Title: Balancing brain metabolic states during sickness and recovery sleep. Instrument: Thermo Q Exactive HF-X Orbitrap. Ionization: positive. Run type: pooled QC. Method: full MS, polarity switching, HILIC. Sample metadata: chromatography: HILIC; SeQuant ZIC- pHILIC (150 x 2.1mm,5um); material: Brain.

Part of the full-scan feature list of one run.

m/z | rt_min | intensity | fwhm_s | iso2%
239.1388 | 5.47 | 4.6e6 | 20 | -
219.0862 | 5.47 | 1.5e6 | 28 | -
98.0712 | 5.49 | 1.3e6 | 12 | -
212.0893 | 5.49 | 4.5e5 | 23 | -
71.0491 | 5.49 | 3.3e5 | 33 | -
154.1073 | 5.51 | 1.1e6 | 41 | -
137.0808 | 5.52 | 5.3e6 | 35 | -
130.0499 | 5.52 | 4.5e6 | 46 | -
259.0785 | 5.52 | 2.7e5 | 28 | -
284.2944 | 5.56 | 3.3e6 | 7 | -
85.0760 | 5.56 | 1.2e6 | 5 | -
132.1019 | 5.58 | 3.4e6 | 14 | -
193.1335 | 5.60 | 5.0e5 | 193 | -
190.0498 | 5.62 | 7.7e5 | 323 | -
415.2110 | 5.62 | 5.7e5 | 9 | -
114.0662 | 5.64 | 3.6e6 | 49 | -
280.1388 | 5.64 | 3.8e5 | 12 | -
98.0713 | 5.66 | 2.2e6 | 5 | -
101.0709 | 5.66 | 1.8e6 | 49 | -
140.0818 | 5.66 | 1.5e6 | 5 | -
112.0869 | 5.66 | 1.4e6 | 5 | -
84.0556 | 5.66 | 1.2e6 | 5 | -
110.0713 | 5.66 | 1.1e6 | 5 | -
123.0665 | 5.66 | 1.1e6 | 5 | -
123.0553 | 5.66 | 1.0e6 | 6 | -
122.0713 | 5.66 | 1.0e6 | 5 | -
113.0709 | 5.66 | 9.7e5 | 5 | -
179.0927 | 5.66 | 9.3e5 | 5 | -
126.0662 | 5.66 | 8.8e5 | 5 | -
97.0760 | 5.66 | 7.2e5 | 5 | -
136.0869 | 5.66 | 6.7e5 | 5 | -
138.0662 | 5.66 | 5.9e5 | 6 | -
165.0771 | 5.66 | 5.8e5 | 7 | -
156.0768 | 5.66 | 5.6e5 | 7 | -
141.0771 | 5.66 | 5.4e5 | 9 | -
129.0658 | 5.66 | 5.3e5 | 20 | -
117.0658 | 5.66 | 5.2e5 | 6 | -
154.0975 | 5.66 | 5.1e5 | 5 | -
95.0604 | 5.66 | 5.0e5 | 10 | -
152.0819 | 5.66 | 4.9e5 | 5 | -
149.0822 | 5.66 | 4.9e5 | 3 | -
100.0505 | 5.66 | 4.6e5 | 5 | -
193.1084 | 5.66 | 4.4e5 | 7 | -
155.0927 | 5.66 | 4.4e5 | 6 | -
170.0924 | 5.66 | 4.2e5 | 7 | -
142.0612 | 5.66 | 4.2e5 | 9 | -
167.0927 | 5.66 | 4.1e5 | 6 | -
128.0818 | 5.66 | 4.0e5 | 5 | -
99.0665 | 5.66 | 3.9e5 | 6 | -
163.0978 | 5.66 | 3.7e5 | 5 | -
168.0767 | 5.66 | 3.7e5 | 9 | -
127.0866 | 5.66 | 3.6e5 | 6 | -
171.0764 | 5.66 | 3.6e5 | 36 | -
209.1036 | 5.66 | 3.2e5 | 6 | -
143.0816 | 5.66 | 3.0e5 | 5 | -
131.0815 | 5.66 | 2.9e5 | 6 | -
150.0662 | 5.66 | 2.8e5 | 15 | -
130.0975 | 5.66 | 2.7e5 | 3 | -
228.0977 | 5.68 | 4.6e5 | 12 | -
194.0846 | 5.69 | 5.5e6 | 9 | -
205.1263 | 5.71 | 5.7e6 | 8 | -
112.0505 | 5.71 | 2.5e6 | 14 | -
83.0603 | 5.71 | 1.6e6 | 17 | -
172.0604 | 5.71 | 5.6e5 | 32 | -
251.0464 | 5.71 | 3.0e5 | 210 | -
292.1499 | 5.71 | 2.8e5 | 27 | -
184.0638 | 5.71 | 2.8e5 | 19 | -
211.0689 | 5.71 | 2.8e5 | 20 | -
152.1281 | 5.73 | 1.8e6 | 6 | -
125.0709 | 5.75 | 4.8e6 | 8 | -
194.0482 | 5.75 | 2.8e5 | 25 | -
135.1015 | 5.77 | 3.6e6 | 19 | -
415.2108 | 5.79 | 5.6e5 | 8 | -
158.0811 | 5.79 | 2.9e5 | 121 | -
148.0604 | 5.81 | 1.1e6 | 16 | -
127.0727 | 5.81 | 3.2e5 | 15 | -
85.0284 | 5.83 | 1.5e6 | 11 | -
241.1544 | 5.85 | 2.5e6 | 102 | -
262.1646 | 5.86 | 3.1e6 | 18 | -
118.0957 | 5.86 | 3.0e5 | 11 | -
162.0760 | 5.88 | 3.4e6 | 6 | -
322.1063 | 5.88 | 1.3e6 | 19 | -
115.0946 | 5.88 | 7.2e5 | 415 | -
127.0753 | 5.92 | 4.1e5 | 52 | -
212.1027 | 5.92 | 3.3e5 | 21 | -
132.1055 | 5.94 | 5.3e5 | 11 | -
163.0753 | 5.94 | 4.0e5 | 60 | -
204.1137 | 5.94 | 3.5e5 | 12 | -
205.0817 | 5.94 | 2.7e5 | 28 | -
630.4931 | 5.94 | 2.6e5 | 43 | -
133.1052 | 5.96 | 4.2e6 | 9 | -
85.0760 | 5.96 | 3.9e6 | 7 | -
98.0712 | 5.96 | 1.7e6 | 5 | -
112.0868 | 5.96 | 1.6e6 | 5 | -
204.1454 | 5.96 | 1.3e6 | 14 | -
415.2109 | 5.96 | 1.0e6 | 11 | -
140.0817 | 5.96 | 9.5e5 | 5 | -
110.0712 | 5.96 | 8.4e5 | 5 | -
179.0927 | 5.96 | 6.5e5 | 7 | -
123.0664 | 5.96 | 6.4e5 | 3 | -
122.0712 | 5.96 | 6.3e5 | 8 | -
137.0820 | 5.96 | 6.0e5 | 8 | -
154.0975 | 5.96 | 5.5e5 | 6 | -
136.0869 | 5.96 | 4.7e5 | 7 | -
119.0826 | 5.96 | 3.9e5 | 9 | -
204.1067 | 5.96 | 3.8e5 | 11 | -
128.0818 | 5.96 | 3.8e5 | 5 | -
156.0767 | 5.96 | 3.6e5 | 9 | -
87.0553 | 5.96 | 3.6e5 | 6 | -
117.0909 | 5.96 | 3.2e5 | 206 | -
202.1082 | 5.96 | 3.0e5 | 6 | -
138.1157 | 5.98 | 2.4e6 | 15 | -
204.1171 | 5.98 | 1.7e6 | 11 | -
204.1150 | 5.98 | 7.5e5 | 17 | -
314.1462 | 5.98 | 4.5e5 | 332 | -
204.1106 | 5.98 | 3.7e5 | 12 | -
242.1578 | 5.98 | 3.7e5 | 63 | -
215.0942 | 5.98 | 3.2e5 | 23 | -
204.1413 | 5.98 | 3.2e5 | 12 | -
204.1353 | 5.98 | 3.0e5 | 12 | -
210.0794 | 5.98 | 2.8e5 | 25 | -
85.0284 | 6.00 | 3.0e6 | 10 | -
204.0988 | 6.00 | 1.6e6 | 10 | -
204.1328 | 6.00 | 4.7e5 | 17 | -
370.2331 | 6.00 | 4.0e5 | 16 | -
343.1891 | 6.00 | 3.9e5 | 11 | -
204.1043 | 6.00 | 3.3e5 | 14 | -
173.1284 | 6.00 | 3.1e5 | 19 | -
144.0655 | 6.00 | 2.6e5 | 20 | -
83.0603 | 6.02 | 1.8e6 | 7 | -
144.1019 | 6.02 | 9.9e5 | 15 | -
118.0887 | 6.02 | 5.7e5 | 12 | -
129.1045 | 6.02 | 3.6e5 | 10 | -
180.1455 | 6.02 | 2.9e5 | 9 | -
157.0607 | 6.03 | 2.6e6 | 27 | -
84.0444 | 6.03 | 1.3e6 | 16 | -
205.1206 | 6.03 | 9.3e5 | 14 | -
118.0967 | 6.03 | 5.8e5 | 18 | -
118.0765 | 6.03 | 4.0e5 | 18 | -
133.1052 | 6.05 | 4.4e6 | 8 | -
145.0495 | 6.05 | 1.3e6 | 15 | -
201.0869 | 6.05 | 5.8e5 | 26 | -
136.1049 | 6.05 | 2.8e5 | 110 | -
212.0897 | 6.07 | 9.1e5 | 23 | -
116.0705 | 6.09 | 1.1e6 | 17 | -
111.1168 | 6.09 | 1.0e6 | 347 | -
305.2513 | 6.09 | 2.6e5 | 15 | -
204.1000 | 6.11 | 1.0e6 | 7 | -
144.1383 | 6.11 | 4.5e5 | 16 | -
339.1635 | 6.11 | 4.4e5 | 26 | -
332.1463 | 6.13 | 4.5e5 | 14 | -
139.1119 | 6.13 | 3.5e5 | 18 | -
304.1150 | 6.13 | 3.1e5 | 8 | -
201.0521 | 6.15 | 3.5e6 | 29 | -
73.0647 | 6.15 | 5.5e5 | 315 | -
186.1124 | 6.15 | 3.3e5 | 18 | -
220.1820 | 6.15 | 2.7e5 | 98 | -
190.1073 | 6.17 | 3.1e6 | 41 | -
83.0603 | 6.17 | 1.1e6 | 8 | -
98.0712 | 6.17 | 9.3e5 | 5 | -
73.0760 | 6.17 | 7.5e5 | 6 | -
112.0868 | 6.17 | 7.0e5 | 5 | -
327.0076 | 6.18 | 6.7e5 | 226 | -
212.0897 | 6.20 | 1.1e6 | 6 | -
213.1232 | 6.22 | 3.0e5 | 56 | -
144.9821 | 6.24 | 1.1e6 | 86 | -
138.0427 | 6.26 | 1.8e6 | 14 | -
212.0694 | 6.26 | 6.5e5 | 34 | -
91.1068 | 6.26 | 3.4e5 | 16 | -
292.0729 | 6.26 | 2.7e5 | 15 | -
372.1508 | 6.28 | 2.4e6 | 15 | -
400.1820 | 6.28 | 1.4e6 | 11 | -
270.0850 | 6.28 | 5.4e5 | 12 | -
110.0348 | 6.28 | 4.2e5 | 11 | -
67.2713 | 6.28 | 2.9e5 | 14 | -
119.0351 | 6.28 | 2.6e5 | 12 | -
537.1680 | 6.30 | 2.3e6 | 10 | -
407.1992 | 6.30 | 1.9e6 | 11 | -
559.1500 | 6.30 | 7.6e5 | 8 | -
67.2707 | 6.30 | 3.9e5 | 12 | -
291.0695 | 6.32 | 2.1e6 | 12 | -
307.0434 | 6.32 | 9.2e5 | 12 | -
480.1753 | 6.32 | 3.8e5 | 14 | -
103.0865 | 6.32 | 3.5e5 | 10 | -
132.1049 | 6.32 | 3.5e5 | 14 | -
350.2063 | 6.32 | 3.4e5 | 17 | -
161.0960 | 6.32 | 3.2e5 | 158 | -
122.0712 | 6.32 | 2.8e5 | 16 | -
241.1197 | 6.32 | 2.7e5 | 18 | -
137.0366 | 6.32 | 2.5e5 | 14 | -
214.0907 | 6.33 | 5.5e6 | 47 | -
175.0712 | 6.33 | 1.4e6 | 12 | -
137.0488 | 6.33 | 1.1e6 | 7 | -
137.0583 | 6.33 | 1.0e6 | 11 | -
146.9803 | 6.33 | 4.8e5 | 84 | -
377.2501 | 6.33 | 3.2e5 | 12 | -
269.0965 | 6.33 | 3.0e5 | 8 | -
210.1336 | 6.35 | 2.4e6 | 169 | -
138.0546 | 6.35 | 1.5e6 | 5 | -
69.0699 | 6.35 | 3.1e5 | 25 | -
199.0633 | 6.35 | 3.0e5 | 15 | -
152.1281 | 6.37 | 2.1e6 | 72 | -
133.0316 | 6.37 | 2.0e6 | 5 | -
135.1015 | 6.39 | 3.7e6 | 18 | -
139.1230 | 6.39 | 3.0e5 | 7 | -
223.0341 | 6.41 | 4.5e5 | 34 | -
424.1522 | 6.41 | 3.9e5 | 9 | -
104.0528 | 6.43 | 1.4e6 | 6 | -
391.2837 | 6.43 | 3.9e5 | 159 | -
133.0720 | 6.43 | 3.4e5 | 11 | -
248.1490 | 6.47 | 4.9e6 | 14 | -
135.1015 | 6.47 | 3.7e6 | 15 | -
155.0688 | 6.47 | 3.5e6 | 6 | -
125.0709 | 6.47 | 3.4e6 | 7 | -
212.0900 | 6.47 | 1.1e6 | 6 | -
212.0889 | 6.47 | 9.6e5 | 18 | -
119.0161 | 6.47 | 2.7e5 | 11 | -
124.0870 | 6.48 | 6.0e6 | 8 | -
392.1480 | 6.48 | 2.3e6 | 8 | -
112.0869 | 6.48 | 5.5e5 | 5 | -
173.0920 | 6.48 | 5.1e5 | 23 | -
156.0680 | 6.48 | 4.8e5 | 7 | -
150.0618 | 6.48 | 3.8e5 | 14 | -
352.1233 | 6.48 | 3.2e5 | 27 | -
150.0545 | 6.48 | 2.9e5 | 5 | -
350.1027 | 6.48 | 2.7e5 | 9 | -
150.0740 | 6.48 | 2.6e5 | 14 | -
214.0907 | 6.50 | 5.7e6 | 11 | -
122.0811 | 6.50 | 2.3e6 | 87 | -
155.0750 | 6.50 | 1.6e6 | 14 | 47
102.0549 | 6.50 | 4.8e5 | 16 | -
356.1165 | 6.50 | 3.8e5 | 10 | -
361.1455 | 6.50 | 2.7e5 | 12 | -
109.0633 | 6.52 | 4.4e6 | 8 | -
190.1072 | 6.52 | 4.0e6 | 21 | -
104.0528 | 6.52 | 1.7e6 | 10 | -
140.0443 | 6.52 | 5.2e5 | 14 | -
367.1594 | 6.52 | 4.1e5 | 15 | -
151.0577 | 6.52 | 3.8e5 | 12 | -
166.0974 | 6.54 | 8.8e5 | 99 | -
222.1252 | 6.54 | 7.0e5 | 17 | -
109.0634 | 6.56 | 3.8e6 | 6 | -
73.0759 | 6.56 | 2.8e6 | 8 | -
98.0712 | 6.56 | 2.4e6 | 6 | -
101.0709 | 6.56 | 1.9e6 | 5 | -
112.0868 | 6.56 | 1.4e6 | 5 | -
102.0661 | 6.56 | 1.1e6 | 5 | -
107.0653 | 6.56 | 8.7e5 | 14 | -
156.0875 | 6.56 | 6.7e5 | 12 | -
110.0712 | 6.56 | 6.4e5 | 7 | -
250.0507 | 6.56 | 6.3e5 | 114 | -
84.0556 | 6.56 | 6.1e5 | 9 | -
100.0505 | 6.56 | 5.8e5 | 10 | -
89.0709 | 6.56 | 5.7e5 | 5 | -
156.0689 | 6.56 | 5.5e5 | 9 | -
140.0818 | 6.56 | 5.5e5 | 7 | -
91.0397 | 6.56 | 3.3e5 | 15 | -
138.0660 | 6.56 | 3.0e5 | 8 | -
123.0664 | 6.56 | 2.7e5 | 11 | -
156.0768 | 6.58 | 4.9e5 | 8 | -
156.0779 | 6.58 | 3.2e5 | 9 | -
127.1229 | 6.60 | 2.9e5 | 16 | -
190.1073 | 6.62 | 4.6e6 | 14 | -
125.0709 | 6.62 | 3.4e6 | 9 | -
155.0104 | 6.62 | 4.4e5 | 20 | -
86.0600 | 6.64 | 1.4e6 | 79 | -
158.0447 | 6.64 | 5.4e5 | 11 | -
224.1127 | 6.65 | 4.6e6 | 14 | -
234.0769 | 6.69 | 2.5e6 | 94 | 5
261.1442 | 6.69 | 5.9e5 | 8 | -
714.4678 | 6.71 | 6.2e5 | 10 | -
246.1302 | 6.73 | 3.6e6 | 10 | -
491.2527 | 6.73 | 2.6e6 | 9 | 4
140.1433 | 6.73 | 2.3e6 | 20 | -
112.0505 | 6.73 | 2.1e6 | 3 | -
172.1160 | 6.73 | 7.5e5 | 191 | -
315.1580 | 6.73 | 7.2e5 | 35 | -
239.1388 | 6.75 | 4.6e6 | 81 | -
125.0709 | 6.77 | 3.4e6 | 12 | -
98.0712 | 6.77 | 2.6e6 | 5 | -
122.0811 | 6.77 | 2.3e6 | 30 | -
112.0869 | 6.77 | 2.1e6 | 5 | -
415.2109 | 6.77 | 1.8e6 | 6 | -
83.0603 | 6.77 | 1.3e6 | 54 | -
102.0662 | 6.77 | 1.2e6 | 5 | -
245.1606 | 6.77 | 1.1e6 | 12 | -
110.0713 | 6.77 | 9.2e5 | 6 | -
140.0818 | 6.77 | 7.4e5 | 5 | -
432.2375 | 6.77 | 6.7e5 | 6 | -
119.0855 | 6.77 | 6.5e5 | 10 | -
99.0552 | 6.77 | 6.5e5 | 5 | -
84.0556 | 6.77 | 5.0e5 | 3 | -
113.0709 | 6.77 | 4.7e5 | 6 | -
127.0502 | 6.77 | 3.7e5 | 5 | -
100.0393 | 6.77 | 3.5e5 | 8 | -
147.0764 | 6.77 | 2.8e5 | 28 | -
190.1073 | 6.80 | 3.3e6 | 8 | -
284.2944 | 6.80 | 1.7e6 | 5 | -
240.1420 | 6.80 | 5.9e5 | 132 | -
203.1026 | 6.80 | 3.8e5 | 12 | -
188.1281 | 6.80 | 2.5e5 | 27 | -
416.1844 | 6.82 | 3.1e5 | 10 | -
295.1285 | 6.82 | 2.6e5 | 10 | -
124.0967 | 6.84 | 2.4e6 | 320 | -
146.0600 | 6.84 | 1.2e6 | 10 | -
487.1776 | 6.84 | 9.8e5 | 7 | -
227.0788 | 6.84 | 6.4e5 | 9 | -
159.0916 | 6.84 | 6.0e5 | 11 | -
206.1386 | 6.84 | 3.5e5 | 8 | -
225.1312 | 6.84 | 3.1e5 | 14 | -
171.1016 | 6.84 | 2.5e5 | 28 | -
455.1799 | 6.86 | 1.1e6 | 9 | -
118.0650 | 6.86 | 8.3e5 | 10 | -
144.0808 | 6.86 | 7.8e5 | 10 | -
276.1955 | 6.86 | 6.0e5 | 199 | -
132.0807 | 6.86 | 3.9e5 | 11 | -
218.1134 | 6.86 | 2.8e5 | 15 | -
170.0600 | 6.86 | 2.7e5 | 11 | -
409.1864 | 6.86 | 2.6e5 | 6 | -
135.1015 | 6.88 | 3.3e6 | 17 | -
348.0658 | 6.88 | 2.8e5 | 7 | -
130.0651 | 6.88 | 2.5e5 | 18 | -
186.0760 | 6.90 | 1.5e6 | 16 | 10
222.0970 | 6.90 | 1.1e6 | 16 | -
126.0549 | 6.90 | 6.2e5 | 14 | -
205.1179 | 6.90 | 2.6e5 | 9 | -
204.0866 | 6.92 | 3.7e6 | 16 | -
125.0709 | 6.92 | 2.7e6 | 3 | -
282.0829 | 6.92 | 4.9e5 | 9 | -
179.0451 | 6.92 | 2.6e5 | 9 | -
256.1653 | 6.94 | 2.6e5 | 128 | -
245.0766 | 6.96 | 2.8e6 | 9 | -
209.0557 | 6.96 | 8.5e5 | 9 | -
148.0968 | 6.97 | 1.3e6 | 14 | -
125.0362 | 6.97 | 8.3e5 | 27 | -
72.0807 | 6.97 | 6.0e5 | 8 | -
155.0451 | 6.97 | 4.6e5 | 11 | -
210.0610 | 6.99 | 1.3e6 | 16 | -
313.9828 | 6.99 | 9.7e5 | 20 | 11
715.0629 | 6.99 | 9.5e5 | 20 | 71
183.0434 | 6.99 | 8.9e5 | 10 | -
208.0451 | 6.99 | 3.9e5 | 14 | -
125.0709 | 7.01 | 3.0e6 | 12 | -
338.0497 | 7.01 | 3.2e5 | 17 | -
228.0713 | 7.01 | 3.0e5 | 11 | -
198.0972 | 7.01 | 2.7e5 | 15 | -
77.0912 | 7.03 | 1.9e6 | 5 | -
86.0600 | 7.03 | 1.3e6 | 14 | -
711.0690 | 7.03 | 1.0e6 | 23 | -
204.0532 | 7.03 | 5.5e5 | 23 | -
177.0435 | 7.03 | 2.8e5 | 11 | -
97.0049 | 7.03 | 2.5e5 | 17 | -
152.0567 | 7.05 | 1.7e6 | 6 | -
713.0660 | 7.05 | 1.3e6 | 20 | -
709.0720 | 7.05 | 5.1e5 | 20 | -
176.1281 | 7.05 | 3.0e5 | 11 | -
186.1851 | 7.05 | 2.5e5 | 24 | -
144.0655 | 7.07 | 5.8e5 | 24 | -
212.1042 | 7.07 | 4.6e5 | 16 | -
174.1601 | 7.07 | 4.6e5 | 14 | -
141.0311 | 7.07 | 3.6e5 | 9 | -
719.0569 | 7.07 | 2.8e5 | 23 | -
319.1132 | 7.09 | 3.3e6 | 9 | -
203.1390 | 7.09 | 8.2e5 | 12 | -
254.0803 | 7.09 | 7.3e5 | 8 | -
235.0923 | 7.09 | 3.2e5 | 9 | -
241.1788 | 7.09 | 3.0e5 | 5 | -
140.0681 | 7.09 | 2.6e5 | 6 | -
133.0607 | 7.11 | 9.5e5 | 9 | -
118.0966 | 7.11 | 5.9e5 | 10 | -
115.0502 | 7.11 | 4.3e5 | 8 | -
239.1058 | 7.11 | 2.8e5 | 76 | -
118.0888 | 7.12 | 6.4e5 | 7 | -
119.0843 | 7.12 | 2.5e5 | 21 | -
194.1022 | 7.14 | 2.4e6 | 9 | -
116.0705 | 7.14 | 2.0e6 | 6 | -
329.1737 | 7.14 | 3.4e5 | 7 | -
335.1874 | 7.14 | 2.8e5 | 8 | -
124.0869 | 7.16 | 5.2e6 | 19 | -
135.1015 | 7.16 | 3.3e6 | 16 | -
166.0723 | 7.16 | 1.8e6 | 11 | -
212.0892 | 7.16 | 1.3e6 | 23 | -
123.0967 | 7.16 | 1.3e6 | 9 | -
315.1579 | 7.16 | 7.6e5 | 11 | -
367.1429 | 7.16 | 6.0e5 | 9 | -
356.2175 | 7.16 | 2.6e5 | 8 | -
84.0808 | 7.18 | 1.1e6 | 10 | -
203.1026 | 7.18 | 2.7e5 | 11 | -
162.0760 | 7.20 | 1.8e6 | 15 | -
212.0902 | 7.20 | 1.4e6 | 16 | -
335.1096 | 7.20 | 5.3e5 | 9 | -
196.0802 | 7.20 | 5.0e5 | 118 | -
378.1323 | 7.20 | 4.2e5 | 9 | -
126.0661 | 7.20 | 3.3e5 | 12 | -
125.0709 | 7.22 | 3.0e6 | 21 | -
160.0968 | 7.22 | 2.3e6 | 11 | -
212.0984 | 7.22 | 2.2e6 | 8 | -
70.0651 | 7.24 | 2.8e6 | 5 | -
282.1460 | 7.24 | 1.2e6 | 11 | -
75.0755 | 7.26 | 2.8e6 | 5 | -
